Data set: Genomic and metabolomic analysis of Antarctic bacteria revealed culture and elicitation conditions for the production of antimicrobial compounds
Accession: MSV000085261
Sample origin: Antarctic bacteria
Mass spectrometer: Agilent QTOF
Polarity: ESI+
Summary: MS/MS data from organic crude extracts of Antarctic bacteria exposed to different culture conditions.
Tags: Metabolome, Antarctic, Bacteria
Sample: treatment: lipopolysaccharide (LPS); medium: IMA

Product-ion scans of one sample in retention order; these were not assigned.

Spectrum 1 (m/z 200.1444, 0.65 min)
ABUNDANT at m/z 54.0340 / 56.0473 / 63.0222 / 68.0476 / 103.0494.
LESS ABUNDANT at m/z 56.0112 / 56.9639 / 66.0457 / 69.0526 / 70.0442 / 75.0203 / 145.0817.
LOW ABUNDANCE at m/z 89.0370 / 158.0616.

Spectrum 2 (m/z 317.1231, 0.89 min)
ABUNDANT at m/z 103.0333 / 130.0397.
LESS ABUNDANT at m/z 65.0263 / 77.0254 / 115.0306 / 131.0423 / 158.0308.
LOW ABUNDANCE at m/z 79.0360 / 80.0280 / 92.0348 / 93.0380 / 94.9692 / 95.0522 / 116.0269 / 117.0345 / 118.0435 / 120.0184 / 128.0228 / 129.0311 / 132.0472 / 133.0226 / 140.0238 / 142.0349 / 144.0241 / 146.9475 / 154.0359 / 167.0240 / 168.0305 / 168.0526 / 169.0445 / 169.9924 / 170.0439 / 174.8373 / 181.0444 / 185.0368 / 206.0340.

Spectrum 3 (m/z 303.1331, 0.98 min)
ABUNDANT at m/z 115.0399 / 140.0318.
LESS ABUNDANT at m/z 167.0422 / 168.0452 / 168.0557 / 192.0421 / 193.0522 / 195.0696 / 205.0516 / 206.0586.
LOW ABUNDANCE at m/z 51.0144 / 53.0308 / 54.0273 / 56.9348 / 61.0189 / 65.9574 / 81.0359 / 87.0097 / 89.0273 / 116.0408 / 117.0239 / 127.0398 / 128.0334 / 141.0358 / 154.0462 / 155.0513 / 166.0310 / 166.0468 / 169.0570 / 179.0531 / 180.0564 / 181.0563 / 191.0466 / 196.0689 / 197.0412 / 207.0614.

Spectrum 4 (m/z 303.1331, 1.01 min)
ABUNDANT at m/z 115.0296 / 140.0197.
LESS ABUNDANT at m/z 116.0331 / 154.0328 / 167.0287 / 181.0363 / 193.0347 / 195.0531 / 205.0322 / 206.0421.
LOW ABUNDANCE at m/z 52.0067 / 55.0288 / 61.0134 / 65.0231 / 69.0182 / 70.0511 / 77.0238 / 88.0005 / 120.9274 / 127.0273 / 128.0199 / 141.0243 / 141.0399 / 142.0300 / 142.0414 / 142.8842 / 143.0378 / 158.0205 / 166.0267 / 168.0336 / 169.0432 / 178.0245 / 180.0411 / 182.0467 / 196.0513 / 207.0428.

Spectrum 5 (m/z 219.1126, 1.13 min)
ABUNDANT at m/z 51.0169 / 65.0317 / 77.0290.
LESS ABUNDANT at m/z 58.0225 / 78.0314 / 113.0196.
LOW ABUNDANCE at m/z 60.9778 / 66.0344 / 67.0338 / 72.9270 / 73.9790 / 84.9636 / 89.0275 / 91.0421 / 92.0467 / 103.0393 / 104.0424 / 114.9372 / 126.0325 / 131.0579 / 164.0369 / 189.0411.

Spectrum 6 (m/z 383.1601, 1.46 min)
ABUNDANT at m/z 56.9652 / 72.0463 / 77.0371 / 79.0536 / 87.0094 / 91.0515 / 97.0668 / 108.0539 / 122.9860 / 128.0554 / 130.0617 / 134.0582 / 142.0646 / 143.0685 / 152.0563 / 169.0636 / 183.0534 / 184.0554 / 188.1394 / 191.0411 / 218.0812 / 238.0288.
LESS ABUNDANT at m/z 55.0526 / 65.0380 / 69.9950 / 93.0351 / 133.0230 / 189.0517 / 221.8499 / 304.0544.
LOW ABUNDANCE at m/z 98.0606.

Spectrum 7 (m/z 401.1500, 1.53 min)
ABUNDANT at m/z 67.9652 / 148.0801 / 156.9578.
LESS ABUNDANT at m/z 70.0494 / 83.9542 / 97.0411 / 117.9615 / 159.1986 / 252.9713 / 264.9483 / 266.7973.
LOW ABUNDANCE at m/z 204.0302 / 206.0350.

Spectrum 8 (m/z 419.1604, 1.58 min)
ABUNDANT at m/z 70.0449 / 104.9520 / 144.0405 / 168.0367 / 180.0067.
LESS ABUNDANT at m/z 71.0659 / 97.0111 / 104.0221 / 122.0215 / 145.0477 / 151.0457 / 157.0465 / 340.0493.
LOW ABUNDANCE at m/z 186.8749 / 204.0279 / 221.0114.

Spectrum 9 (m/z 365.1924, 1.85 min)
ABUNDANT at m/z 55.0321 / 65.0103 / 69.0049 / 83.0144.
LESS ABUNDANT at m/z 53.0156 / 56.0385 / 67.0264 / 80.9987 / 108.0011 / 111.0077 / 116.9832 / 127.9952 / 143.0155 / 161.0043 / 168.0169 / 169.0115 / 202.9916 / 305.7073.
LOW ABUNDANCE at m/z 54.9970 / 105.0289 / 110.0186 / 117.0085 / 118.0014 / 132.0230 / 142.9771 / 149.9139 / 151.9953 / 173.0139 / 174.0079.

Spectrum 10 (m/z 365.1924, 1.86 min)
ABUNDANT at m/z 54.9925 / 55.0310 / 65.0124 / 83.0150.
LESS ABUNDANT at m/z 56.0328 / 77.0066 / 94.0241 / 103.0114 / 107.9972 / 109.0199 / 120.0299 / 139.9898.
LOW ABUNDANCE at m/z 93.0277 / 104.0036 / 120.9520 / 136.0182 / 167.0047 / 167.9979 / 182.0029 / 226.9332 / 267.9719.

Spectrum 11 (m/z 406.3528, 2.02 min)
ABUNDANT at m/z 57.0633 / 70.0574.
LESS ABUNDANT at m/z 58.0597.
LOW ABUNDANCE at m/z 55.0495 / 56.0448 / 56.9561 / 68.0398 / 71.0787 / 74.0508 / 83.0604 / 84.0707 / 89.0689 / 111.9375 / 153.0505.

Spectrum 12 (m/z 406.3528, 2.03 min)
ABUNDANT at m/z 57.0627 / 70.0570.
LESS ABUNDANT at m/z 55.0480 / 58.0578 / 72.0697 / 75.0524 / 88.0639.
LOW ABUNDANCE at m/z 53.0317 / 55.0341 / 69.0635 / 86.0874 / 100.0628 / 102.0796 / 112.0990 / 115.0799 / 116.0361 / 150.0770 / 154.1360.

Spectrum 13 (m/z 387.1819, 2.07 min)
ABUNDANT at m/z 77.0288 / 79.0448 / 105.0572.
LESS ABUNDANT at m/z 91.0423 / 103.0416 / 106.0601.
LOW ABUNDANCE at m/z 51.0165 / 65.0302 / 78.0333 / 88.0096 / 104.0431.

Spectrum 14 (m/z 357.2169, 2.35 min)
ABUNDANT at m/z 115.0075 / 117.0093 / 130.0124 / 132.0267 / 143.0135 / 143.9852 / 144.9921.
LESS ABUNDANT at m/z 55.0306 / 67.0254 / 69.0411 / 79.0208 / 81.0355 / 103.0117 / 105.0281 / 116.0087 / 118.0150 / 142.0065 / 159.0261 / 160.0093 / 169.9903.
LOW ABUNDANCE at m/z 53.0236 / 54.9944 / 55.0179 / 58.9888 / 60.0189 / 77.0073 / 78.0090 / 89.0009 / 90.0092 / 127.9927 / 131.0217 / 133.0317 / 139.9911 / 145.9940 / 158.0242 / 161.0104.

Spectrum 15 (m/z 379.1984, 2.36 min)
ABUNDANT at m/z 56.9652 / 67.0530 / 77.0378 / 79.0551 / 82.0696 / 90.0119 / 91.0517 / 104.0455 / 110.0587 / 144.0867 / 170.0907 / 266.1472 / 318.1788.
LESS ABUNDANT at m/z 198.1252 / 220.0921 / 239.0533.
LOW ABUNDANCE at m/z 154.0689.

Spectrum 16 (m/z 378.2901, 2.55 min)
ABUNDANT at m/z 167.0995 / 168.1057 / 184.1292.
LESS ABUNDANT at m/z 55.0626 / 81.0692 / 93.0716 / 107.0767 / 119.0788 / 169.1122 / 183.1203 / 185.1314.
LOW ABUNDANCE at m/z 55.9273 / 56.0571 / 56.0648 / 65.0486 / 66.0579 / 68.0615 / 77.0503 / 80.0618 / 81.0782 / 91.0638 / 92.0653 / 94.0757 / 105.0617 / 118.0685 / 120.0970 / 131.0952 / 142.0927 / 166.0918 / 182.1162 / 195.1241 / 196.1243 / 210.1362 / 211.1400 / 212.1529.

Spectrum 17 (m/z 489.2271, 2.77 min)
ABUNDANT at m/z 105.0693.
LESS ABUNDANT at m/z 77.0376 / 79.0534.
LOW ABUNDANCE at m/z 51.0222 / 81.0307 / 91.0528 / 103.0535 / 106.0712 / 119.0487.

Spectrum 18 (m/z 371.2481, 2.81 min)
ABUNDANT at m/z 339.1841 / 340.1889.
LESS ABUNDANT at m/z 157.0882.
LOW ABUNDANCE at m/z 158.0943 / 182.0963 / 184.1104 / 198.1245 / 324.1608 / 325.1710 / 326.1718 / 341.1925.

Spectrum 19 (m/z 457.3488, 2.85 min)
ABUNDANT at m/z 55.0513 / 79.0503 / 80.0467 / 84.0773 / 91.0552 / 158.0970 / 214.0615 / 272.1230 / 297.1348 / 299.1519 / 313.1670 / 414.1981.
LESS ABUNDANT at m/z 57.0674 / 67.0517 / 81.0677 / 83.0119 / 93.0650 / 119.0837 / 128.0475 / 136.0588 / 156.0770 / 167.0720 / 168.0791 / 170.0893 / 171.1078 / 182.0902 / 190.1272 / 193.0957 / 237.1368 / 255.1004 / 273.1252 / 273.2169 / 285.1281 / 299.1087 / 311.1510 / 312.1582.

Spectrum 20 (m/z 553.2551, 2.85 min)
ABUNDANT at m/z 78.0313 / 85.0292 / 88.0224 / 95.0812 / 103.0534 / 136.0595 / 144.0836 / 149.0766 / 168.0995 / 174.1240 / 184.0224 / 212.1477 / 219.0933 / 272.1317 / 329.1991 / 475.1972.
LESS ABUNDANT at m/z 67.0519 / 133.0629 / 146.0526 / 159.0805 / 167.0676 / 172.0788 / 190.0847 / 208.0985 / 239.0586 / 257.0321 / 275.1082 / 287.1586 / 327.1758 / 340.1973 / 345.1952 / 355.2071 / 367.2009 / 386.2797 / 402.9924 / 526.2375.

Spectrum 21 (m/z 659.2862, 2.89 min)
ABUNDANT at m/z 59.0483 / 71.0577 / 174.1262 / 181.1166 / 287.9205.
LESS ABUNDANT at m/z 67.0527 / 95.0816 / 109.0605 / 130.0684 / 147.1204 / 188.1449 / 190.1229 / 198.1245 / 216.0584 / 237.1006 / 270.0262 / 431.2191.
LOW ABUNDANCE at m/z 267.1137 / 347.1996.

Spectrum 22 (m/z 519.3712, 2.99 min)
ABUNDANT at m/z 57.0693 / 250.0613.
LESS ABUNDANT at m/z 77.0372 / 156.0194 / 174.0270.
LOW ABUNDANCE at m/z 58.0773 / 79.0475 / 91.0545 / 93.0681 / 95.0491 / 105.0467 / 117.0684 / 119.0842 / 134.1021 / 138.0024 / 144.0710 / 147.1164 / 157.0230 / 158.0938 / 164.0797 / 170.0900 / 171.1018 / 184.1115 / 213.0964 / 215.0181 / 233.0340 / 251.0634 / 258.2148 / 360.1411.

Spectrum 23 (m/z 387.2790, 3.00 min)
ABUNDANT at m/z 157.0857 / 184.1094 / 198.1261 / 199.1269 / 325.1668 / 341.1978 / 355.2116.
LESS ABUNDANT at m/z 156.0780 / 158.0928 / 182.0891 / 183.1058 / 299.1535 / 300.1722 / 312.1682 / 313.1651 / 326.1724 / 327.1811 / 339.1848 / 340.1860 / 342.2031 / 356.2155.
LOW ABUNDANCE at m/z 93.0668 / 116.0627 / 117.0544 / 130.0611 / 131.0700 / 167.0676 / 170.1019 / 172.1041 / 185.1135 / 236.1335 / 255.0982 / 276.1560 / 290.1709 / 297.1458 / 343.2102.

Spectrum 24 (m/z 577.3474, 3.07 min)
ABUNDANT at m/z 57.0723 / 94.0251 / 105.0675 / 117.0668 / 118.0635 / 119.0575 / 173.0661 / 174.1219.
LESS ABUNDANT at m/z 67.0527 / 73.0426 / 86.0619 / 95.0841 / 120.0858 / 121.0997 / 122.0191 / 129.0649 / 166.0682 / 167.0660 / 182.0955 / 183.0937 / 185.1088 / 199.0708 / 211.1261 / 308.0444 / 326.2814 / 332.1904 / 356.2116 / 409.2726 / 537.2646 / 547.3383.
LOW ABUNDANCE at m/z 135.0968 / 163.0811 / 221.1141 / 358.2319 / 405.1722 / 549.3296.

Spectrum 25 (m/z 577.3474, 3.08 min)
ABUNDANT at m/z 71.0482 / 73.0446 / 79.0560 / 80.0491 / 105.0672 / 119.0674 / 129.0688 / 183.1041 / 200.0617 / 210.1040 / 223.1146 / 236.1113 / 274.1375 / 307.1607 / 323.1478.
LESS ABUNDANT at m/z 95.0902 / 120.0821 / 157.0977 / 208.0993.

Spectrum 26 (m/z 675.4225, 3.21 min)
ABUNDANT at m/z 83.0479 / 99.0507 / 107.0871 / 119.0830 / 174.1234.
LESS ABUNDANT at m/z 73.0240 / 81.0659 / 85.1033 / 91.0496 / 100.0463 / 120.0838 / 130.0646 / 135.0807 / 161.0930 / 171.0930 / 198.1296 / 246.1729 / 353.2003 / 372.2397 / 397.2571 / 421.1772 / 470.1784 / 529.2719.
LOW ABUNDANCE at m/z 65.0385 / 133.1387 / 177.0988 / 331.2097 / 356.2126 / 419.1794 / 437.1709 / 513.4662.

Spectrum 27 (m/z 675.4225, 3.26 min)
ABUNDANT at m/z 85.0256 / 93.0750 / 94.0758 / 95.0837 / 105.0673 / 119.0840 / 128.0290 / 134.1000 / 174.1326 / 182.0768 / 199.1333 / 250.1541 / 389.2893.
LESS ABUNDANT at m/z 70.0683 / 121.0599 / 177.0538 / 197.1231 / 223.1032 / 355.2674 / 372.2455 / 445.9497.
LOW ABUNDANCE at m/z 122.0642 / 524.3198.

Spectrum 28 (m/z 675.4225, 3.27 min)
ABUNDANT at m/z 69.0677 / 93.0695 / 105.0689 / 121.0619 / 174.1261 / 177.0904 / 214.1510 / 256.1016 / 261.1816 / 348.2446 / 372.2558.
LESS ABUNDANT at m/z 86.0317 / 89.0562 / 98.0196 / 105.0804 / 367.1214 / 392.1577 / 658.6237.
LOW ABUNDANCE at m/z 347.2387 / 466.6737.
